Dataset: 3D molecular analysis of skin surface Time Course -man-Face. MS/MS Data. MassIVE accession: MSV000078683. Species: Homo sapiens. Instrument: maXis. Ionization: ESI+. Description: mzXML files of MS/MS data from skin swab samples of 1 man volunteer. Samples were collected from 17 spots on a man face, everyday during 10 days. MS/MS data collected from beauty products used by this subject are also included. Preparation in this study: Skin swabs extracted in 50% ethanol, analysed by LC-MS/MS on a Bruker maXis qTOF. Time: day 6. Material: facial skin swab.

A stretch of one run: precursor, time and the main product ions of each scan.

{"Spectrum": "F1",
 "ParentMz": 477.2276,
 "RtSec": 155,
 "peak_list": [[111.092, 136], [143.116, 160], [156.874, 233], [207.097, 116], [253.894, 136], [280.085, 330], [301.224, 213], [339.114, 150], [360.164, 233], [375.223, 63], [400.016, 170], [416.154, 121], [435.044, 209], [448.240, 141], [450.227, 126], [469.876, 209], [477.227, 999]]}

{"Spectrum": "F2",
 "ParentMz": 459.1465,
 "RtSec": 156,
 "peak_list": [[135.051, 129], [165.106, 126], [185.158, 129], [204.135, 115], [212.099, 106], [227.178, 126], [239.225, 144], [241.069, 999], [242.071, 293], [243.127, 118], [251.132, 118], [297.144, 144], [313.118, 112], [327.105, 149], [364.221, 121], [422.234, 155], [435.223, 112], [457.175, 115]]}

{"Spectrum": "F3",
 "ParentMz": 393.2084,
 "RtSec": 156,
 "peak_list": [[147.088, 99], [147.192, 99], [157.089, 104], [164.930, 114], [174.063, 90], [188.089, 95], [221.091, 99], [223.093, 109], [233.132, 85], [241.064, 121], [242.072, 109], [302.877, 126], [307.118, 104], [348.197, 109], [352.178, 90], [360.175, 167], [386.260, 116], [393.208, 999]]}

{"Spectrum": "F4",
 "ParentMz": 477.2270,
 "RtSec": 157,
 "peak_list": [[181.054, 193], [238.078, 203], [241.069, 223], [244.142, 152], [247.093, 223], [259.961, 127], [267.131, 228], [286.735, 147], [313.217, 238], [325.153, 213], [333.282, 127], [344.116, 172], [358.210, 152], [367.117, 188], [425.249, 320], [432.201, 147], [475.258, 152], [477.229, 999]]}

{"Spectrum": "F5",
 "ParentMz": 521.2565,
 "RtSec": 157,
 "peak_list": [[153.056, 198], [200.066, 214], [202.137, 315], [234.066, 203], [241.065, 230], [253.057, 267], [295.168, 289], [305.140, 326], [311.159, 219], [394.146, 230], [415.249, 208], [460.761, 278], [478.696, 203], [489.477, 267], [507.493, 203], [510.949, 267], [518.618, 240], [521.255, 999]]}

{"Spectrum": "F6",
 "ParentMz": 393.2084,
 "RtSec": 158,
 "peak_list": [[120.077, 37], [158.088, 31], [180.016, 33], [182.081, 32], [211.100, 32], [217.073, 36], [259.063, 32], [262.139, 31], [263.135, 53], [265.186, 31], [277.098, 36], [285.688, 44], [303.189, 42], [341.187, 38], [347.024, 32], [353.173, 30], [366.900, 32], [393.208, 999]]}

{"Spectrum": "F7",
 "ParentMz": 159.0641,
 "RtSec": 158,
 "peak_list": [[101.046, 304], [113.024, 354], [113.961, 199], [117.054, 248], [130.065, 316], [130.922, 304], [139.970, 403], [141.042, 254], [159.066, 999]]}

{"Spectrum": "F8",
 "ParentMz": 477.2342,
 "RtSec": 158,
 "peak_list": [[201.021, 174], [211.077, 170], [221.064, 148], [241.073, 235], [261.156, 134], [269.112, 152], [286.109, 159], [300.195, 148], [316.168, 148], [339.377, 130], [365.205, 141], [368.193, 145], [395.261, 177], [434.405, 156], [442.976, 145], [475.033, 138], [475.492, 210], [477.233, 999]]}

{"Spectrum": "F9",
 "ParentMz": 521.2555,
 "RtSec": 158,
 "peak_list": [[181.105, 280], [242.140, 227], [250.965, 233], [273.074, 254], [303.910, 259], [305.154, 227], [485.185, 296], [488.703, 285], [498.497, 291], [498.986, 259], [507.505, 238], [512.245, 275], [512.296, 243], [518.263, 285], [518.613, 259], [518.935, 259], [519.280, 270], [521.255, 999]]}

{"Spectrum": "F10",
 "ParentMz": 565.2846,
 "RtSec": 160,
 "peak_list": [[131.050, 155], [207.014, 164], [241.070, 164], [307.118, 201], [392.201, 210], [438.247, 192], [465.129, 169], [494.745, 169], [512.683, 160], [515.061, 210], [524.937, 173], [525.607, 228], [527.302, 160], [558.927, 265], [563.366, 164], [563.614, 173], [563.741, 205], [565.289, 999]]}

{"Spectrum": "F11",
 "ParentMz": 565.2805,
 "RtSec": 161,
 "peak_list": [[92.062, 238], [266.152, 250], [295.155, 250], [309.161, 244], [357.438, 256], [401.139, 225], [410.211, 305], [433.128, 262], [437.984, 280], [440.186, 225], [459.719, 256], [486.233, 225], [507.267, 238], [518.168, 262], [526.506, 262], [548.329, 335], [563.287, 329], [565.275, 999]]}

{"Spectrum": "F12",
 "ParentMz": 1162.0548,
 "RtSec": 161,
 "peak_list": [[181.046, 224], [241.069, 999], [242.056, 266], [370.120, 212], [466.185, 218], [468.216, 212], [515.205, 224], [826.477, 218], [839.770, 297], [929.841, 285], [944.966, 218], [945.009, 236], [966.074, 266], [1051.263, 272], [1093.423, 230], [1121.113, 254], [1158.519, 266], [1158.749, 436]]}

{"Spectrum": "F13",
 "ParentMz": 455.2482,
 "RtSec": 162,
 "peak_list": [[90.121, 202], [133.076, 166], [182.885, 218], [231.052, 198], [239.090, 214], [241.070, 392], [249.162, 178], [255.065, 170], [311.145, 198], [335.699, 226], [349.093, 214], [349.163, 206], [366.351, 278], [396.156, 182], [453.112, 194], [453.243, 230], [453.523, 258], [455.247, 999]]}

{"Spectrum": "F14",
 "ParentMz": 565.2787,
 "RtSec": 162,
 "peak_list": [[187.102, 232], [213.120, 215], [265.105, 192], [313.210, 209], [315.157, 325], [327.148, 203], [337.115, 226], [367.151, 261], [387.168, 343], [440.224, 197], [475.215, 226], [491.231, 279], [540.615, 232], [541.750, 215], [544.765, 238], [547.342, 232], [563.774, 244], [565.287, 999]]}

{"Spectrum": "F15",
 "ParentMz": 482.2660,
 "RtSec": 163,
 "peak_list": [[76.925, 330], [156.068, 305], [197.137, 404], [226.977, 470], [231.074, 586], [237.219, 611], [241.073, 347], [250.055, 470], [340.140, 396], [343.102, 371], [348.695, 380], [425.967, 454], [450.785, 512], [452.718, 413], [469.173, 446], [479.220, 999], [480.243, 338], [482.264, 545]]}

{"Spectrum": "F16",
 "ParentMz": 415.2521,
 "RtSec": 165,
 "peak_list": [[155.077, 228], [177.109, 211], [208.172, 291], [213.156, 320], [241.067, 999], [242.068, 291], [261.108, 217], [303.189, 194], [327.133, 274], [343.197, 234], [394.134, 280], [394.731, 245], [395.119, 211], [397.198, 234], [398.250, 285], [400.255, 194], [412.144, 240], [415.256, 611]]}

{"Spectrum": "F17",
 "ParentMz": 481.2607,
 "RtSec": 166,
 "peak_list": [[120.079, 168], [135.072, 204], [136.082, 184], [199.073, 153], [214.864, 141], [217.762, 176], [241.060, 192], [248.129, 149], [254.004, 176], [265.144, 243], [333.125, 145], [337.678, 157], [421.036, 219], [478.288, 231], [479.231, 161], [479.668, 219], [479.751, 219], [481.257, 999]]}

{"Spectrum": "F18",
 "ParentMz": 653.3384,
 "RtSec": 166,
 "peak_list": [[220.062, 392], [237.149, 373], [248.088, 327], [275.011, 392], [277.224, 280], [290.119, 439], [319.034, 439], [344.105, 327], [346.239, 495], [400.892, 439], [465.271, 327], [478.004, 467], [525.580, 355], [559.209, 318], [606.142, 383], [612.327, 392], [634.174, 401], [653.337, 999]]}

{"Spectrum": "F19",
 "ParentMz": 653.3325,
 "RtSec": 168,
 "peak_list": [[295.158, 145], [302.098, 182], [305.004, 177], [333.158, 210], [361.101, 159], [368.204, 187], [425.002, 233], [441.072, 191], [465.107, 140], [465.150, 275], [467.729, 135], [507.859, 140], [598.074, 266], [612.135, 341], [613.761, 168], [650.339, 135], [651.353, 149], [653.332, 999]]}

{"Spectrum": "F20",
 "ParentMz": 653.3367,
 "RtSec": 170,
 "peak_list": [[101.989, 287], [221.126, 313], [248.085, 242], [307.114, 281], [319.120, 268], [340.842, 300], [369.229, 248], [427.242, 255], [434.169, 281], [440.144, 353], [476.760, 457], [498.835, 294], [512.597, 313], [521.277, 300], [525.050, 274], [649.436, 300], [650.350, 261], [653.336, 999]]}

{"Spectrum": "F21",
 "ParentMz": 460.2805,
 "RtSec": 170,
 "peak_list": [[108.846, 63], [133.085, 112], [133.090, 73], [133.098, 124], [136.073, 65], [147.042, 67], [176.178, 63], [177.113, 70], [235.744, 63], [241.070, 999], [242.068, 70], [243.067, 68], [288.193, 73], [363.078, 71], [371.228, 112], [383.113, 63], [452.239, 73], [457.218, 67]]}

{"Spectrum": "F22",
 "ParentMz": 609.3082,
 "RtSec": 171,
 "peak_list": [[212.116, 108], [248.079, 105], [267.170, 103], [293.130, 108], [354.157, 110], [363.230, 108], [364.023, 103], [379.232, 117], [380.325, 122], [381.184, 100], [484.230, 100], [518.758, 198], [521.240, 103], [538.166, 100], [570.995, 158], [592.161, 108], [606.222, 103], [609.306, 999]]}

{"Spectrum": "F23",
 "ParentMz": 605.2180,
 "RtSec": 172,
 "peak_list": [[77.966, 783], [137.057, 883], [182.081, 766], [211.141, 683], [242.996, 999], [287.083, 683], [333.195, 633], [341.217, 732], [397.122, 749], [401.120, 716], [454.511, 683], [463.114, 699], [507.290, 633], [587.366, 699], [596.985, 966], [603.128, 716], [603.323, 866], [603.553, 799]]}

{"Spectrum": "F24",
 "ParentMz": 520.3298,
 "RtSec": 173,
 "peak_list": [[88.871, 671], [116.057, 671], [120.084, 611], [267.160, 671], [283.134, 701], [299.196, 820], [327.205, 626], [330.222, 790], [346.776, 641], [480.497, 701], [503.335, 671], [517.227, 731], [517.734, 656], [517.825, 686], [517.906, 820], [518.242, 641], [518.486, 761], [518.686, 999]]}

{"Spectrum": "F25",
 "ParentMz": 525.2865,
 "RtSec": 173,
 "peak_list": [[179.133, 75], [241.061, 75], [243.126, 79], [244.092, 100], [308.109, 115], [329.167, 104], [378.240, 75], [397.258, 109], [416.280, 79], [438.068, 75], [446.262, 93], [457.252, 82], [517.766, 82], [520.763, 81], [521.972, 84], [522.257, 122], [523.261, 82], [525.285, 999]]}

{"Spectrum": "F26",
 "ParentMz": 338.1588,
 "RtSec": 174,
 "peak_list": [[116.070, 191], [118.090, 251], [169.068, 221], [205.117, 281], [218.144, 287], [254.144, 287], [265.121, 239], [270.188, 251], [277.131, 221], [278.027, 209], [285.150, 209], [298.130, 239], [299.079, 221], [310.128, 191], [327.213, 305], [336.188, 275], [336.238, 287], [338.158, 999]]}

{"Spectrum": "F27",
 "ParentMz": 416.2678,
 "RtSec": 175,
 "peak_list": [[80.009, 785], [151.041, 999], [185.161, 856], [217.084, 803], [241.068, 749], [241.101, 856], [251.126, 910], [279.116, 839], [289.045, 856], [291.120, 856], [326.245, 749], [328.257, 892], [333.812, 910], [344.245, 910], [378.197, 856], [384.201, 928], [394.739, 785], [413.205, 821]]}

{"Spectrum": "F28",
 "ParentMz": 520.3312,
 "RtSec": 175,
 "peak_list": [[120.077, 249], [189.097, 294], [197.068, 264], [247.133, 274], [263.203, 223], [299.203, 294], [300.074, 218], [302.171, 213], [307.107, 325], [397.254, 238], [430.890, 325], [474.169, 223], [480.981, 233], [498.479, 254], [503.310, 999], [517.792, 289], [518.282, 213], [520.330, 649]]}

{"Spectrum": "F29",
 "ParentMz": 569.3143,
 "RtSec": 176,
 "peak_list": [[188.065, 109], [226.160, 134], [249.024, 109], [373.179, 109], [402.392, 153], [422.455, 169], [423.802, 136], [496.668, 145], [514.086, 112], [514.560, 128], [520.695, 109], [523.638, 147], [555.174, 117], [566.285, 145], [567.244, 120], [567.297, 276], [567.810, 139], [569.314, 999]]}

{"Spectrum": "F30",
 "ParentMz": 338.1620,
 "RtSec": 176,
 "peak_list": [[152.137, 168], [161.968, 275], [185.052, 264], [190.057, 225], [220.145, 208], [241.066, 213], [253.048, 202], [253.916, 258], [293.185, 258], [310.223, 213], [317.192, 376], [319.194, 303], [320.159, 219], [323.064, 230], [327.184, 202], [335.149, 185], [336.217, 185], [338.165, 999]]}

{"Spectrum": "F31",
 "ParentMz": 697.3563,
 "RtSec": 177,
 "peak_list": [[227.067, 138], [355.203, 126], [379.053, 129], [399.200, 112], [416.195, 153], [473.130, 115], [493.807, 112], [516.295, 112], [613.840, 129], [631.211, 150], [637.276, 118], [646.377, 220], [646.473, 165], [648.808, 135], [675.288, 138], [685.890, 147], [694.812, 123], [697.354, 999]]}

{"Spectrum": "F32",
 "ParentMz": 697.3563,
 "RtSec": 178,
 "peak_list": [[127.046, 145], [238.069, 198], [243.135, 138], [297.035, 131], [299.079, 170], [300.006, 128], [323.182, 120], [390.217, 120], [419.021, 184], [475.128, 166], [527.448, 188], [633.628, 145], [643.824, 142], [676.359, 128], [694.350, 145], [694.932, 184], [695.352, 145], [697.362, 999]]}

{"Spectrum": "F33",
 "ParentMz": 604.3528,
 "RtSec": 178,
 "peak_list": [[96.857, 238], [159.078, 329], [192.040, 295], [213.089, 244], [241.160, 238], [271.068, 244], [295.083, 278], [316.990, 238], [391.074, 335], [392.331, 244], [425.340, 301], [431.684, 244], [453.002, 329], [493.148, 278], [585.077, 363], [587.314, 488], [601.311, 255], [604.355, 999]]}

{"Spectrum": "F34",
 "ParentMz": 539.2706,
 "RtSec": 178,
 "peak_list": [[163.072, 371], [181.048, 487], [193.225, 413], [213.126, 388], [265.134, 371], [268.157, 446], [279.133, 371], [327.141, 380], [345.170, 429], [381.992, 371], [399.793, 405], [440.061, 371], [481.275, 495], [496.606, 438], [497.272, 487], [507.998, 545], [537.764, 371], [539.274, 999]]}

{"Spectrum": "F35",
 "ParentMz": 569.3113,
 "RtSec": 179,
 "peak_list": [[117.073, 75], [186.088, 61], [192.024, 59], [241.070, 57], [321.139, 60], [375.188, 68], [394.158, 71], [394.209, 82], [435.850, 53], [436.960, 54], [481.247, 54], [513.039, 71], [513.720, 64], [565.354, 56], [566.282, 128], [567.665, 70], [567.792, 121], [569.311, 999]]}

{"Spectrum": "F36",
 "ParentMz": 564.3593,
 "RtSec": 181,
 "peak_list": [[133.085, 630], [221.132, 547], [224.066, 476], [285.113, 701], [296.177, 606], [302.143, 500], [344.116, 511], [364.220, 595], [370.840, 690], [399.212, 595], [416.194, 642], [454.685, 571], [547.338, 761], [549.355, 488], [552.775, 523], [562.041, 547], [562.272, 500], [564.358, 999]]}

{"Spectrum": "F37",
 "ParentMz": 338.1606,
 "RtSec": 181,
 "peak_list": [[120.083, 114], [186.091, 49], [189.103, 49], [192.128, 62], [205.099, 66], [238.177, 40], [242.940, 49], [277.098, 45], [283.171, 62], [285.221, 56], [288.075, 60], [305.157, 50], [314.137, 54], [320.194, 58], [322.210, 45], [335.659, 84], [336.253, 55], [338.161, 999]]}

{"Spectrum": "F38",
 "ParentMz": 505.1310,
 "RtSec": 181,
 "peak_list": [[120.077, 336], [177.088, 352], [196.127, 434], [216.071, 352], [229.141, 360], [243.154, 352], [267.121, 295], [267.163, 319], [285.126, 352], [327.241, 434], [396.770, 352], [411.187, 385], [415.099, 328], [474.265, 336], [498.781, 303], [502.285, 295], [503.598, 393], [505.132, 999]]}

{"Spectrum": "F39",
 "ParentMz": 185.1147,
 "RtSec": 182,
 "peak_list": [[97.995, 108], [119.087, 71], [119.846, 63], [121.026, 75], [124.055, 110], [125.998, 93], [141.957, 84], [142.959, 97], [143.991, 78], [145.103, 95], [160.056, 102], [160.076, 121], [163.107, 132], [163.943, 99], [174.975, 71], [181.051, 88], [183.196, 84], [185.116, 999]]}

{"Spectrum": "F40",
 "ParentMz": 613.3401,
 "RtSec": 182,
 "peak_list": [[168.135, 88], [189.098, 102], [393.029, 90], [453.099, 100], [487.590, 102], [545.281, 111], [555.258, 90], [555.952, 125], [562.056, 134], [596.071, 96], [606.858, 94], [607.299, 117], [608.727, 144], [609.291, 102], [610.318, 148], [611.321, 290], [611.830, 92], [613.344, 999]]}

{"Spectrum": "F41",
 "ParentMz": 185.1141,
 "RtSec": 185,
 "peak_list": [[125.996, 175], [130.061, 166], [139.113, 226], [149.130, 149], [163.940, 107], [164.024, 141], [167.151, 196], [167.859, 252], [183.104, 201], [185.115, 999]]}

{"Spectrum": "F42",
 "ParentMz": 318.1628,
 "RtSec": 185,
 "peak_list": [[79.979, 105], [113.987, 56], [144.074, 88], [156.078, 59], [159.073, 110], [166.080, 88], [206.931, 71], [233.120, 61], [264.056, 71], [270.207, 58], [277.211, 76], [283.167, 51], [294.164, 76], [301.058, 63], [316.158, 76], [318.163, 999]]}

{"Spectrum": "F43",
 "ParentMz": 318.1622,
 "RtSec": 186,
 "peak_list": [[79.086, 170], [132.077, 162], [133.081, 221], [139.035, 170], [162.021, 230], [179.104, 149], [208.092, 153], [209.069, 174], [219.122, 213], [261.108, 162], [285.184, 157], [299.193, 170], [299.224, 221], [303.130, 149], [303.290, 174], [303.369, 238], [316.176, 191], [318.163, 999]]}

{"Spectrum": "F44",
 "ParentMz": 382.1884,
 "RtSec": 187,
 "peak_list": [[96.046, 49], [109.098, 56], [120.084, 56], [159.083, 50], [167.071, 52], [197.115, 79], [208.101, 125], [214.168, 54], [230.110, 75], [232.079, 53], [267.167, 48], [281.108, 50], [289.252, 52], [347.173, 67], [350.176, 49], [371.186, 61], [379.197, 56], [382.188, 999]]}

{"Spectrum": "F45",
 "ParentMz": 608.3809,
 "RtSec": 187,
 "peak_list": [[136.076, 569], [159.061, 913], [172.086, 548], [186.124, 709], [213.086, 451], [355.087, 537], [365.692, 677], [366.241, 516], [387.423, 548], [391.212, 473], [489.733, 483], [526.228, 526], [527.023, 655], [591.355, 999], [592.351, 559], [597.291, 483], [605.721, 687], [606.569, 473]]}

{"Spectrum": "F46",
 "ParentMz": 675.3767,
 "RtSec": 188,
 "peak_list": [[125.059, 126], [192.954, 123], [195.120, 120], [221.147, 126], [301.034, 131], [313.129, 131], [328.142, 120], [347.165, 123], [437.241, 186], [457.048, 153], [562.792, 200], [594.158, 159], [623.578, 148], [661.805, 137], [672.570, 183], [672.720, 145], [673.401, 137], [675.378, 999]]}

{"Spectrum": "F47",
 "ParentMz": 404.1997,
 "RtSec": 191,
 "peak_list": [[127.032, 52], [130.067, 52], [130.108, 74], [177.117, 57], [189.111, 68], [219.125, 62], [274.108, 77], [289.089, 57], [291.174, 57], [296.164, 57], [309.067, 68], [326.860, 56], [382.175, 63], [393.215, 66], [393.712, 66], [402.202, 65], [402.264, 57], [404.201, 999]]}

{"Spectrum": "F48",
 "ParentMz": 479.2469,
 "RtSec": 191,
 "peak_list": [[103.057, 101], [137.057, 118], [145.975, 130], [232.134, 133], [244.136, 99], [316.137, 95], [374.218, 133], [376.161, 114], [409.272, 114], [409.869, 135], [415.724, 99], [456.253, 101], [463.243, 109], [468.257, 116], [473.867, 105], [476.704, 120], [477.222, 172], [479.243, 999]]}

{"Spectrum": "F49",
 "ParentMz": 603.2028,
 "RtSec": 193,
 "peak_list": [[135.063, 186], [185.044, 194], [185.172, 182], [228.127, 202], [401.167, 210], [469.100, 170], [481.217, 222], [481.258, 186], [506.264, 258], [545.272, 190], [564.290, 222], [567.666, 226], [568.319, 182], [572.532, 285], [588.394, 202], [598.605, 174], [601.279, 202], [603.198, 999]]}

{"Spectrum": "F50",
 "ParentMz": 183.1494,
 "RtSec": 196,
 "peak_list": [[80.925, 165], [98.959, 131], [101.008, 137], [105.116, 128], [110.033, 125], [123.047, 137], [123.115, 147], [126.054, 106], [137.020, 128], [138.892, 115], [141.959, 256], [145.075, 140], [156.090, 147], [156.138, 999], [157.141, 340], [163.130, 134], [181.121, 131], [183.148, 459]]}

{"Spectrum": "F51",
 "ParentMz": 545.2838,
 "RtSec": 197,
 "peak_list": [[135.093, 89], [226.115, 121], [250.149, 104], [305.157, 116], [433.464, 108], [459.244, 101], [477.770, 89], [497.005, 134], [499.266, 101], [513.256, 102], [517.078, 110], [521.795, 95], [534.286, 140], [534.796, 91], [543.345, 110], [543.503, 97], [543.665, 97], [545.284, 999]]}

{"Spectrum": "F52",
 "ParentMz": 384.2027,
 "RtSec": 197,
 "peak_list": [[123.099, 59], [145.185, 59], [155.072, 59], [156.011, 49], [168.097, 59], [188.104, 71], [205.129, 201], [209.059, 77], [270.210, 59], [287.147, 61], [352.108, 57], [361.188, 52], [365.449, 62], [381.234, 54], [381.696, 54], [382.190, 169], [382.689, 51], [384.205, 999]]}

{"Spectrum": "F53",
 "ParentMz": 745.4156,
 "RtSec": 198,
 "peak_list": [[164.920, 92], [203.098, 87], [303.307, 96], [353.233, 96], [414.244, 81], [501.265, 92], [551.400, 105], [641.331, 116], [655.471, 96], [658.057, 150], [681.363, 96], [734.850, 134], [742.416, 105], [742.841, 99], [743.190, 96], [743.407, 123], [743.915, 141], [745.421, 999]]}

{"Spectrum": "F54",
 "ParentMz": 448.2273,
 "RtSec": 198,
 "peak_list": [[80.089, 178], [122.147, 135], [136.080, 168], [174.121, 158], [207.062, 175], [219.118, 195], [318.665, 145], [330.182, 195], [401.247, 138], [409.240, 155], [427.188, 178], [428.765, 205], [429.149, 165], [437.235, 158], [437.743, 182], [438.747, 202], [445.234, 192], [448.228, 999]]}

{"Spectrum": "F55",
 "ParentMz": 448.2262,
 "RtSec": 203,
 "peak_list": [[120.082, 99], [149.033, 90], [187.078, 111], [194.087, 94], [213.057, 103], [217.105, 103], [219.124, 92], [245.185, 90], [274.142, 103], [367.197, 105], [393.203, 109], [410.497, 101], [428.877, 97], [437.235, 115], [439.260, 90], [443.160, 139], [445.210, 113], [448.227, 999]]}

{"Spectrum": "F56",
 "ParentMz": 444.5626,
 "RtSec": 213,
 "peak_list": [[111.044, 511], [146.090, 566], [177.080, 533], [192.786, 577], [221.136, 599], [235.103, 511], [246.767, 666], [247.133, 622], [349.178, 599], [371.190, 688], [374.163, 599], [391.239, 511], [394.214, 455], [413.264, 755], [425.873, 522], [442.222, 544], [442.787, 522], [442.888, 999]]}

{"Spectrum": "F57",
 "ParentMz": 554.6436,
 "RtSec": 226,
 "peak_list": [[133.085, 508], [179.037, 475], [219.139, 500], [304.678, 427], [309.148, 451], [353.188, 443], [376.253, 427], [402.228, 532], [465.920, 451], [475.258, 443], [477.243, 435], [481.258, 427], [525.285, 999], [536.592, 451], [544.789, 467], [547.306, 459], [551.936, 717], [552.277, 443]]}

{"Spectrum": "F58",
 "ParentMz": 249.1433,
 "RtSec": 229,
 "peak_list": [[84.096, 162], [115.062, 155], [127.942, 23], [137.132, 140], [147.124, 155], [148.026, 128], [156.857, 173], [193.134, 173], [209.078, 155], [239.807, 109], [243.294, 94], [247.130, 109], [249.147, 999]]}

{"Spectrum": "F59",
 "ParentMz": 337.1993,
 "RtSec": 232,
 "peak_list": [[113.018, 288], [219.101, 288], [221.076, 237], [245.147, 237], [260.938, 269], [265.140, 243], [267.899, 250], [276.065, 275], [289.059, 282], [291.816, 205], [311.195, 237], [317.039, 391], [321.203, 295], [321.692, 320], [322.317, 391], [331.997, 211], [335.180, 999], [337.195, 640]]}

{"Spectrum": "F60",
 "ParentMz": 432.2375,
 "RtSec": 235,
 "peak_list": [[121.894, 311], [173.119, 270], [174.129, 275], [187.056, 209], [196.141, 260], [239.145, 204], [258.122, 214], [293.215, 250], [353.135, 214], [371.078, 245], [375.419, 270], [380.236, 229], [414.206, 219], [414.304, 224], [416.247, 224], [417.251, 255], [430.213, 209], [432.238, 999]]}

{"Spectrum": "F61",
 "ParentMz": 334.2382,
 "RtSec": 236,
 "peak_list": [[167.074, 849], [187.792, 616], [207.174, 599], [212.050, 716], [227.067, 899], [241.070, 649], [259.192, 882], [287.224, 816], [293.175, 699], [303.186, 666], [316.158, 716], [328.362, 999], [332.244, 599]]}

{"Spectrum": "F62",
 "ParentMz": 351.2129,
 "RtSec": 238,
 "peak_list": [[133.065, 166], [143.104, 204], [152.152, 175], [157.106, 212], [165.086, 187], [206.971, 158], [223.102, 150], [237.109, 183], [241.064, 166], [261.192, 146], [264.956, 208], [265.037, 183], [267.111, 162], [305.227, 196], [315.235, 200], [332.200, 146], [349.205, 254], [351.214, 999]]}

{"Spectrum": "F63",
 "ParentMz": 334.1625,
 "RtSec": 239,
 "peak_list": [[113.034, 246], [170.071, 291], [187.227, 97], [223.136, 276], [228.166, 224], [233.914, 298], [236.218, 298], [255.243, 328], [256.979, 97], [258.205, 119], [259.877, 186], [276.171, 224], [277.094, 298], [277.144, 455], [315.231, 134], [326.259, 253], [332.192, 306], [334.166, 999]]}

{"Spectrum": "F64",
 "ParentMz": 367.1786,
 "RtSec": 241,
 "peak_list": [[110.068, 342], [123.055, 430], [125.035, 315], [153.083, 315], [205.102, 368], [245.197, 333], [250.064, 430], [250.187, 412], [273.821, 315], [276.945, 421], [284.995, 438], [286.917, 491], [287.194, 359], [299.196, 464], [353.311, 421], [364.224, 315], [365.144, 999], [365.190, 561]]}

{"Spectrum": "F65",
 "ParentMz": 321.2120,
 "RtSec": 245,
 "peak_list": [[111.079, 505], [111.994, 483], [189.843, 314], [211.135, 561], [235.030, 595], [251.148, 505], [263.171, 595], [264.985, 382], [276.241, 404], [279.229, 449], [283.982, 258], [289.174, 337], [319.141, 561], [319.192, 999], [321.207, 550]]}

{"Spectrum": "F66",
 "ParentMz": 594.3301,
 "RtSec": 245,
 "peak_list": [[167.071, 631], [220.098, 526], [236.096, 789], [245.173, 631], [249.068, 631], [289.137, 596], [291.157, 683], [307.132, 701], [310.041, 438], [393.167, 491], [432.148, 736], [489.253, 579], [505.288, 596], [535.694, 701], [549.411, 456], [569.541, 999], [569.636, 701], [592.299, 964]]}

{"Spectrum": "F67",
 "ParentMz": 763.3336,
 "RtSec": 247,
 "peak_list": [[135.051, 345], [213.161, 469], [265.037, 407], [290.098, 327], [325.024, 362], [329.095, 354], [362.847, 354], [398.850, 442], [433.219, 345], [473.177, 451], [490.089, 389], [531.454, 362], [626.215, 336], [708.354, 610], [754.817, 389], [760.081, 407], [761.684, 530], [763.331, 999]]}

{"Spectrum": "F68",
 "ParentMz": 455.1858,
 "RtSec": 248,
 "peak_list": [[84.989, 85], [110.093, 65], [174.139, 75], [235.210, 56], [263.167, 81], [298.852, 56], [387.661, 90], [406.314, 98], [411.102, 127], [441.289, 42], [443.194, 83], [445.207, 87], [452.201, 50], [453.146, 73], [453.191, 94], [453.203, 69], [453.264, 44], [455.189, 999]]}

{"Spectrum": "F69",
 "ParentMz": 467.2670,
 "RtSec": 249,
 "peak_list": [[199.121, 378], [209.118, 260], [209.187, 338], [211.126, 268], [219.092, 409], [224.099, 378], [231.074, 291], [367.182, 393], [407.230, 378], [413.248, 370], [429.071, 283], [438.989, 480], [449.272, 330], [449.982, 299], [456.036, 315], [465.154, 338], [465.240, 268], [467.266, 999]]}

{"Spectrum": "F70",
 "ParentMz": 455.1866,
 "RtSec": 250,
 "peak_list": [[114.068, 856], [181.124, 606], [189.813, 731], [194.914, 660], [229.208, 749], [236.169, 571], [241.067, 892], [296.178, 892], [316.123, 589], [349.394, 749], [368.885, 696], [402.960, 874], [407.238, 624], [423.220, 660], [429.884, 999], [453.223, 624], [453.249, 624], [453.321, 696]]}

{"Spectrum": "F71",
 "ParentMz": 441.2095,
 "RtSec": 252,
 "peak_list": [[95.025, 135], [154.976, 110], [215.072, 117], [278.156, 113], [308.249, 139], [320.163, 161], [329.243, 123], [367.793, 104], [376.157, 142], [395.171, 110], [426.215, 104], [432.665, 123], [438.218, 117], [438.297, 126], [439.194, 145], [439.264, 104], [439.527, 117], [441.211, 999]]}

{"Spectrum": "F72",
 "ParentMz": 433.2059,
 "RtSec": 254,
 "peak_list": [[121.065, 166], [123.115, 188], [155.067, 196], [173.049, 188], [178.059, 188], [195.075, 188], [227.131, 184], [294.225, 205], [310.062, 175], [311.220, 171], [353.734, 205], [380.862, 166], [416.248, 218], [430.251, 179], [431.242, 239], [431.269, 192], [431.321, 158], [433.208, 999]]}

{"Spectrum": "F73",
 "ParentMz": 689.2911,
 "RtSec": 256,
 "peak_list": [[99.943, 593], [120.077, 610], [156.952, 762], [181.118, 762], [187.081, 728], [212.125, 999], [222.149, 745], [276.992, 677], [301.093, 610], [321.888, 593], [327.184, 931], [345.158, 627], [460.121, 999], [589.321, 948], [597.306, 813], [601.243, 677], [679.727, 728], [686.886, 728]]}

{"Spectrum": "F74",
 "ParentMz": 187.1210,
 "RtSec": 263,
 "peak_list": [[79.111, 50], [97.059, 60], [97.989, 171], [107.082, 211], [125.093, 201], [126.146, 75], [129.981, 226], [141.113, 191], [143.991, 236], [144.979, 226], [145.103, 201], [146.107, 211], [146.953, 186], [152.953, 181], [169.084, 166], [171.096, 196], [187.120, 999]]}
